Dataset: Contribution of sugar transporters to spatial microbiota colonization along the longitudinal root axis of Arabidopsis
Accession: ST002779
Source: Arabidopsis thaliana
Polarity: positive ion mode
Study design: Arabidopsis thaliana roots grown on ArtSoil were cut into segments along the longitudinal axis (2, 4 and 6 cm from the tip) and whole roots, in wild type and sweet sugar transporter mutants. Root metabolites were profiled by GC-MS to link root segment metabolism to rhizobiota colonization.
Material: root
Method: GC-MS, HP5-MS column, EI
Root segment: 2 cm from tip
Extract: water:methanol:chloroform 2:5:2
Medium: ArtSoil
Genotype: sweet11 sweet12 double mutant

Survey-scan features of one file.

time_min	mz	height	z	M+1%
11.06	518.2	1.5e3	-	-
11.11	146.1	2.5e3	-	-
11.11	91.0	2.0e3	-	-
11.11	214.1	6.4e3	-	-
11.11	95.0	6.0e3	-	-
11.11	71.0	4.8e3	-	-
11.11	116.0	4.6e3	-	-
11.11	87.0	4.6e3	-	-
11.11	126.0	3.9e3	-	-
11.11	115.0	3.3e3	-	-
11.11	172.0	3.2e3	-	-
11.11	93.0	2.7e3	-	-
11.11	142.0	1.9e3	-	-
11.11	124.1	1.5e3	-	-
11.11	109.1	1.2e4	-	-
11.11	96.1	1.0e4	-	-
11.11	132.0	8.8e3	-	-
11.11	113.1	8.7e3	1	15
11.11	72.1	7.6e3	-	-
11.11	201.1	7.5e3	1	18
11.11	121.1	7.1e3	1	12
11.11	173.1	6.5e3	-	-
11.11	70.0	5.3e3	-	-
11.11	137.1	3.5e3	-	-
11.11	61.0	3.4e3	1	11
11.11	101.0	3.0e3	-	-
11.11	81.0	2.9e3	-	-
11.11	227.1	2.6e3	-	-
11.11	67.0	2.5e3	-	-
11.11	171.1	2.4e3	-	-
11.11	228.1	2.2e3	-	-
11.11	110.0	2.2e3	-	-
11.11	89.0	2.0e3	-	-
11.11	105.0	2.0e3	-	-
11.11	174.0	1.9e3	-	-
11.11	199.0	1.6e3	-	-
11.12	185.1	3.7e3	-	-
11.12	82.1	2.7e3	-	-
11.12	187.0	1.5e3	-	-
11.13	244.1	2.5e3	-	-
